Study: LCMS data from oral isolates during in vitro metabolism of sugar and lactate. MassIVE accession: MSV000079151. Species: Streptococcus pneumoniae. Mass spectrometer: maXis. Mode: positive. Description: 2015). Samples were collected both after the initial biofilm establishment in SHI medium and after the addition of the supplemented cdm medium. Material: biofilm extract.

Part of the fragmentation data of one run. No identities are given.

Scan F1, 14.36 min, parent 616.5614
#m/z,Height
150.1280,100
614.4556,81
136.1117,67
613.4586,65
616.5601,44
137.1172,18
329.2070,16
505.4223,13
574.4848,13
216.9307,11
144.9963,10
546.2997,10
100.1138,10
455.3744,10
343.2350,10
613.6017,9
457.2875,9
326.1926,9
481.3390,9
135.0087,9
164.1406,8
134.0968,8
577.4174,8
332.2302,8
539.3676,8
571.4788,8
579.5235,8
235.0881,8

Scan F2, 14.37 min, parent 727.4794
#m/z,Height
150.1279,100
727.4827,74
151.1295,23
136.1170,21
725.5511,18
137.1162,16
661.5439,13
542.9139,12
725.6751,11
219.1465,11
285.1944,11
141.0691,11
671.5148,10
686.4171,10
427.3402,10
619.9362,10
610.4930,10
401.3035,10
659.4346,10
687.5295,10
301.1888,10
531.8555,10
725.5873,10
689.3362,9
498.3716,9
619.5557,9
664.4423,9
711.6002,9

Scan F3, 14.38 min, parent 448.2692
#m/z,Height
448.2715,100
167.9939,79
445.3467,33
169.9868,22
168.9960,20
135.0031,18
244.9787,11
446.3499,11
249.1423,11
445.2368,11
209.9986,10
282.2739,10
381.2960,10
124.0212,10
281.2253,10
372.1777,9
309.9882,9
243.9425,9
425.3504,9
163.1500,9
430.3396,8
158.9650,8
247.1140,7
315.0034,7
432.3632,7
161.0444,7
171.0995,7
387.3490,7

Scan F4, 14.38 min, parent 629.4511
#m/z,Height
150.1276,100
629.4531,36
627.4349,28
151.1318,7
626.4238,6
627.5550,6
136.1091,6
135.1044,5
323.2579,5
612.4116,5
321.1902,5
585.4572,5
347.2222,5
135.0056,4
341.2005,4
348.2933,4
283.1677,4
327.2426,4
134.0949,4
339.1981,4
626.3655,4
609.4194,4
167.9963,4
249.1894,4
323.1938,4
344.2354,4
210.1458,4
569.4389,4

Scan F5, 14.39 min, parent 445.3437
#m/z,Height
167.9930,100
445.3456,75
430.3396,18
443.4384,16
185.1342,13
414.3809,13
148.1209,12
135.0013,11
153.1624,11
109.1045,11
160.7970,11
150.1242,11
270.9972,11
244.9756,11
174.1115,10
261.1290,10
405.3197,10
135.1033,10
151.1298,10
358.2619,9
442.3438,9
387.2315,9
442.4124,9
407.3344,9
169.9923,9
443.3436,9
337.2728,8
344.9808,8

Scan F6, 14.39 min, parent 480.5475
#m/z,Height
480.5506,100
156.1396,33
199.1820,27
478.4407,18
478.2998,15
443.3227,12
217.1939,10
478.5202,10
143.1138,9
383.3174,8
310.2980,7
95.0847,7
395.2817,7
437.3618,7
286.1258,7
351.2859,7
474.1392,7
463.3587,7
136.1115,6
268.2978,6
477.9517,6
478.7265,6
242.2824,6
309.9901,6
448.2754,6
477.4072,6
296.9860,6
478.3303,6

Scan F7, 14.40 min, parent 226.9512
#m/z,Height
158.9643,100
225.1443,79
184.2011,72
167.1423,66
121.1067,65
142.1227,62
115.1331,55
156.0676,54
188.0703,51
198.1277,51
98.1047,47
183.1061,46
142.1631,36
212.1586,33
97.1000,25

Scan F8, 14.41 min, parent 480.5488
#m/z,Height
480.5534,100
478.4440,30
134.9993,13
199.1893,11
478.3650,11
463.3203,11
242.2793,11
423.1819,11
441.3141,10
112.1249,10
312.9793,10
338.3483,9
462.4382,9
143.1162,9
144.0988,9
173.1387,9
217.1973,9
310.3127,9
403.3469,9
467.3257,8
440.1298,8
477.3883,8
227.2600,8
151.1201,8
162.9950,8
254.2867,8
435.4078,8
156.1422,8

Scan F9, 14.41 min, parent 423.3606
#m/z,Height
423.3619,100
421.3510,29
175.1516,24
218.9287,18
216.8923,16
159.1146,15
97.1019,14
129.0631,14
216.9235,14
135.1196,13
145.1016,13
282.1338,13
363.3161,13
150.1259,13
110.1088,13
253.1953,13
297.1438,13
421.1374,13
149.0914,13
173.1360,13
163.1119,13
161.0949,12
210.0160,12
394.3248,12
158.9625,12
189.1622,12
215.1636,12
267.2102,12

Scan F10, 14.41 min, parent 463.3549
#m/z,Height
295.2317,100
461.3728,88
224.1405,63
154.0652,43
225.1409,43
420.4107,42
337.2802,39
211.1336,39
155.0846,38
220.1107,35
409.3203,34
460.4226,34
195.0555,33
276.1554,32
214.2596,31
442.3439,31
460.3874,31
271.2234,30
313.1624,30
252.1734,30
270.9800,29
296.2422,29
446.3612,28
158.9655,28
206.1862,28
200.9502,27
315.1942,27
316.1065,26

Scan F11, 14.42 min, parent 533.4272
#m/z,Height
284.2918,100
531.4767,94
150.1298,79
530.4762,68
495.3645,66
531.4357,66
465.3936,58
107.0830,55
266.2805,53
531.3835,51
436.3760,50
313.2962,50
503.4488,50
436.3136,47
124.0882,45
232.9597,45
486.3484,45
135.0013,44
173.1334,44
107.9663,44
205.1359,44
530.2910,44
226.9551,43
265.2002,43
117.0716,42
447.1679,42
491.4466,42
493.1466,42

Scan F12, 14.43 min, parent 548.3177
#m/z,Height
359.2001,100
361.2004,38
360.2033,23
548.3166,20
150.1272,19
546.5009,17
301.1799,15
362.2056,12
545.5438,10
299.1746,10
546.4563,8
136.1100,8
296.3349,7
545.3749,7
300.1885,7
327.1708,6
156.1388,6
264.2717,6
546.3705,5
329.1659,5
546.4128,5
509.3671,5
483.0255,5
328.1747,5
226.9466,5
271.3120,4
187.0537,4
273.0127,4

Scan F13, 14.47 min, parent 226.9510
#m/z,Height
158.9642,100
225.1378,87
98.9561,69
111.1170,61
128.1451,54
90.9745,52
118.9699,48
201.1675,48
212.1006,46
197.1037,44
100.0738,42
184.2119,40
186.9856,40
209.1084,37
168.0647,27
91.0530,26

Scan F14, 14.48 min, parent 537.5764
#m/z,Height
537.5792,100
534.4768,54
284.2935,32
150.1282,31
535.4775,26
534.4028,25
129.9872,20
497.3769,17
499.3826,16
336.9250,16
513.3612,16
496.3736,15
285.2980,14
495.3538,13
172.1841,13
520.5786,13
190.8809,13
172.1173,12
265.9663,12
534.5512,12
513.3297,12
282.2809,12
362.9369,12
266.9695,11
197.9512,11
520.5196,11
197.9808,11
405.8408,11

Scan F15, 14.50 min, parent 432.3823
#m/z,Height
432.3837,100
148.1121,71
311.2947,50
226.9509,33
166.1217,23
133.0884,23
149.1154,8
167.1280,6
132.0806,6
158.9644,6
312.2937,6
150.1306,5
134.0880,5
430.3508,5
121.0846,4
148.0190,4
146.0984,4
123.1167,4
286.0447,4
175.1475,3
430.3061,3
294.9485,3
430.4506,3
325.9331,3
95.0865,3
109.1003,3
148.0444,3
131.0830,3

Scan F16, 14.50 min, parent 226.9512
#m/z,Height
225.2122,100
183.0889,81
107.0108,51
209.1024,50
184.9823,47
168.1445,44
158.9657,39
225.1381,39
185.1042,36
167.1781,35
90.9750,31

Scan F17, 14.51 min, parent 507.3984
#m/z,Height
507.3990,100
338.3399,55
282.2816,50
254.2471,41
339.3445,40
504.4562,33
505.4570,32
272.2610,29
310.3172,20
300.2909,19
244.2243,19
328.3224,18
465.3648,18
505.3371,18
490.5375,17
477.2726,16
224.2396,15
135.0014,13
379.3839,13
505.3923,13
505.5557,13
226.2136,13
266.2867,12
284.2971,12
433.1967,12
504.3550,12
213.1566,12
236.1353,12

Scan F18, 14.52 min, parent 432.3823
#m/z,Height
148.1118,100
432.3830,85
311.2936,55
226.9521,41
166.1227,29
312.2952,20
133.0892,19
158.9640,18
149.1143,16
132.0809,12
167.1207,8
362.9220,8
146.0959,6
430.4351,6
116.0636,5
430.3420,5
121.0893,5
151.1270,5
320.8698,5
118.0640,5
133.0636,5
122.0918,5
120.0815,4
228.9566,4
182.8957,4
147.1055,4
134.0871,4
150.1300,4

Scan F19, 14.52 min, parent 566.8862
#m/z,Height
226.9510,100
362.9247,58
430.9161,40
311.2961,29
158.9646,27
294.9387,26
150.1261,25
564.5515,24
563.5153,21
564.4473,19
522.5546,17
446.4055,17
195.9622,16
286.0377,15
526.2552,15
545.4283,15
432.9105,15
122.1050,14
566.8810,14
312.3486,13
563.4297,13
522.3453,13
157.9501,13
526.4262,13
549.5914,13
293.1122,13
464.5151,13
524.3808,13
